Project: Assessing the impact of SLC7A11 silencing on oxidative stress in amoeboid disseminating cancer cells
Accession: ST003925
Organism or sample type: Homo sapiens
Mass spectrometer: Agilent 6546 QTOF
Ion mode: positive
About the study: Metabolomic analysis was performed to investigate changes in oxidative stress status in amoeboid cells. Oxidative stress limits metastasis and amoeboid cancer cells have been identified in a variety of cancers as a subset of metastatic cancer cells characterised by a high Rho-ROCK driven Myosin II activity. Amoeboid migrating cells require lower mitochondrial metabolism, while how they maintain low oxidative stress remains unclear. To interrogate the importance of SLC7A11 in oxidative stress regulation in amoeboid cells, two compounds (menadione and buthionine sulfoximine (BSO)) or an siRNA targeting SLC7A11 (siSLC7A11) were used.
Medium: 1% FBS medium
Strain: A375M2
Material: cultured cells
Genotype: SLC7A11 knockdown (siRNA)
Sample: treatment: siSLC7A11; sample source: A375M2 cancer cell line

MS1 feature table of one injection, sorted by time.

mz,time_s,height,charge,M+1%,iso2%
433.853,493,4.9e3,-,-,-
140.015,493,4.9e3,-,-,-
867.326,493,4.9e3,-,-,-
433.667,493,4.7e3,3,84,-
597.189,493,4.5e3,-,-,-
433.383,494,2.0e4,-,-,-
160.042,494,1.7e4,-,-,-
1319.369,494,1.1e4,1,69,44
233.058,494,9.1e3,-,-,-
313.101,494,8.5e3,-,-,-
247.073,494,7.3e3,-,-,-
108.044,494,7.0e3,-,-,-
1301.395,494,6.8e3,1,72,-
1065.197,494,6.7e3,-,-,-
231.042,494,6.7e3,-,-,-
1495.334,494,6.6e3,1,62,73
289.087,494,6.1e3,-,-,-
183.058,494,6.0e3,-,-,-
1512.305,494,5.9e3,1,78,90
433.558,494,5.0e3,-,-,-
1322.369,494,4.9e3,-,-,-
179.047,494,4.6e3,-,-,-
433.715,494,4.6e3,3,105,-
212.046,495,1.7e4,-,-,-
128.033,495,1.1e4,-,-,-
596.191,495,1.1e4,1,35,-
229.063,495,5.3e3,-,-,-
1496.333,495,5.1e3,-,-,-
907.226,495,4.9e3,-,-,-
1079.174,496,2.3e4,1,47,29
441.329,496,1.3e4,-,-,-
474.089,496,1.1e4,1,25,-
530.188,496,7.9e3,-,-,-
1082.177,496,7.8e3,-,-,-
204.529,496,4.7e3,-,-,-
369.211,497,1.2e4,1,27,-
649.046,497,8.3e3,-,-,-
187.053,497,7.8e3,-,-,-
1511.324,497,7.0e3,-,-,-
1066.208,497,5.5e3,1,50,-
1117.129,497,4.7e3,1,64,-
135.054,497,4.5e3,-,-,-
1063.208,498,1.8e4,1,46,-
153.065,498,1.7e4,-,-,-
459.124,498,1.6e4,-,-,-
185.037,498,1.0e4,-,-,-
289.072,498,1.0e4,-,-,-
827.927,498,9.6e3,2,58,-
828.260,498,6.3e3,-,-,-
460.119,498,5.9e3,-,-,-
372.124,498,5.8e3,-,-,-
266.094,498,5.6e3,-,-,-
259.094,498,5.1e3,-,-,-
433.643,498,5.0e3,-,-,-
1101.168,498,4.5e3,-,-,-
107.060,499,1.5e4,-,-,-
633.059,499,1.4e4,-,-,-
473.086,499,8.9e3,-,-,-
827.763,499,8.4e3,2,63,-
410.097,499,8.0e3,-,-,-
709.652,499,5.8e3,-,-,-
925.193,499,4.7e3,-,-,-
116.070,499,4.5e3,-,-,-
823.008,500,1.7e4,1,26,-
197.988,500,1.5e4,-,-,-
650.049,500,1.4e4,-,-,-
141.101,500,1.2e4,-,-,-
684.992,500,1.0e4,-,-,-
807.039,500,7.1e3,-,-,-
632.073,500,6.9e3,-,-,-
829.018,500,5.8e3,-,-,-
1277.116,500,5.1e3,-,-,-
263.098,500,4.8e3,-,-,-
343.000,500,4.8e3,-,-,-
421.139,500,4.8e3,-,-,-
269.109,500,4.7e3,-,-,-
477.099,501,1.7e4,1,27,-
669.025,501,1.5e4,1,21,-
653.060,501,1.5e4,1,25,-
844.989,501,1.0e4,1,33,-
252.142,501,7.1e3,-,-,-
860.953,501,6.3e3,-,-,-
499.081,501,6.2e3,-,-,-
866.967,501,6.2e3,-,-,-
493.067,501,5.7e3,-,-,-
829.025,501,5.0e3,-,-,-
675.041,501,4.8e3,-,-,-
440.111,502,5.7e3,-,-,-
493.064,502,4.6e3,-,-,-
200.928,504,8.9e3,-,-,-
295.138,504,6.5e3,-,-,-
321.150,504,6.3e3,-,-,-
397.304,504,5.9e3,-,-,-
176.979,504,5.7e3,-,-,-
180.929,505,2.2e4,-,-,-
218.938,505,1.7e4,-,-,-
196.916,505,1.4e4,-,-,-
298.095,505,1.3e4,-,-,-
275.108,505,1.3e4,-,-,-
585.371,505,8.9e3,1,38,-
123.116,505,8.6e3,-,-,-
302.194,505,5.8e3,-,-,-
374.902,506,1.3e4,-,-,-
140.949,506,1.3e4,-,-,-
102.090,506,1.3e4,-,-,-
117.930,506,1.2e4,-,-,-
109.942,506,8.3e3,-,-,-
144.101,507,1.1e4,-,-,-
218.888,508,1.3e4,-,-,-
450.808,508,9.1e3,-,-,-
295.092,508,7.0e3,-,-,-
626.768,508,6.7e3,-,-,-
118.946,508,6.3e3,-,-,-
306.189,508,5.4e3,-,-,-
200.899,508,4.7e3,-,-,-
228.923,508,4.5e3,-,-,-
709.789,509,1.4e4,-,-,-
993.700,509,9.6e3,-,-,-
828.751,509,9.1e3,-,-,-
993.502,509,8.8e3,-,-,-
710.505,509,8.4e3,-,-,-
118.927,509,8.1e3,-,-,-
857.410,509,7.7e3,-,-,-
158.968,509,7.5e3,-,-,-
857.746,509,5.3e3,-,-,-
621.442,509,5.1e3,-,-,-
218.066,509,4.5e3,-,-,-
828.417,510,2.1e4,-,-,-
827.919,510,2.0e4,3,140,-
214.926,510,1.9e4,-,-,-
709.931,510,1.9e4,-,-,-
710.218,510,1.8e4,-,-,-
710.074,510,1.8e4,-,-,-
362.757,510,1.5e4,2,37,-
566.842,510,1.0e4,-,-,-
710.360,510,1.0e4,-,-,-
993.300,510,1.0e4,1,32,-
239.965,510,9.9e3,-,-,-
993.900,510,7.7e3,-,-,-
827.751,510,7.7e3,1,84,-
710.648,510,7.0e3,-,-,-
218.909,510,6.9e3,-,-,-
709.642,510,6.2e3,-,-,-
994.108,510,5.7e3,-,-,-
834.243,510,4.9e3,3,95,-
857.240,510,4.5e3,3,154,-
397.216,510,4.5e3,-,-,-
100.963,511,6.5e3,-,-,-
710.367,511,6.4e3,-,-,-
320.850,511,5.6e3,-,-,-
610.787,511,4.8e3,-,-,-
121.050,511,4.8e3,-,-,-
298.869,512,1.6e4,-,-,-
102.942,512,8.2e3,-,-,-
209.091,512,7.0e3,-,-,-
278.905,512,6.6e3,-,-,-
236.909,512,5.7e3,-,-,-
249.156,513,1.7e4,-,-,-
258.880,513,1.2e4,-,-,-
136.930,513,9.3e3,-,-,-
227.174,513,9.1e3,-,-,-
282.891,513,8.8e3,-,-,-
155.081,513,7.1e3,-,-,-
230.889,513,6.0e3,-,-,-
246.933,514,1.6e4,-,-,-
376.891,514,1.1e4,-,-,-
302.891,514,9.2e3,-,-,-
374.915,514,5.2e3,-,-,-
126.936,515,8.8e3,-,-,-
727.795,515,5.7e3,-,-,-
372.871,516,7.2e3,-,-,-
848.921,516,7.0e3,-,-,-
848.932,516,5.3e3,3,78,-
736.786,516,4.9e3,-,-,-
617.946,517,2.1e4,-,-,-
852.919,517,1.9e4,2,54,-
706.650,517,1.8e4,-,-,-
617.822,517,1.6e4,2,49,-
618.071,517,1.6e4,-,-,-
852.750,517,1.4e4,3,127,-
1023.302,517,1.3e4,-,-,-
618.197,517,1.3e4,-,-,-
829.915,517,1.2e4,3,91,-
992.503,517,1.1e4,-,-,-
853.251,517,1.1e4,-,-,-
1023.495,517,9.6e3,-,-,-
859.243,517,9.2e3,2,53,-
711.502,517,8.7e3,-,-,-
995.696,517,8.0e3,-,-,-
992.904,517,7.9e3,-,-,-
1030.891,517,7.4e3,-,-,-
711.357,517,6.4e3,-,-,-
1235.387,517,6.3e3,-,-,-
617.694,517,6.0e3,-,-,-
1031.089,517,5.9e3,-,-,-
731.217,517,5.4e3,-,-,-
1023.905,517,5.1e3,-,-,-
1027.698,517,4.9e3,-,-,-
882.413,517,4.7e3,-,-,-
1234.635,517,4.6e3,2,206,-
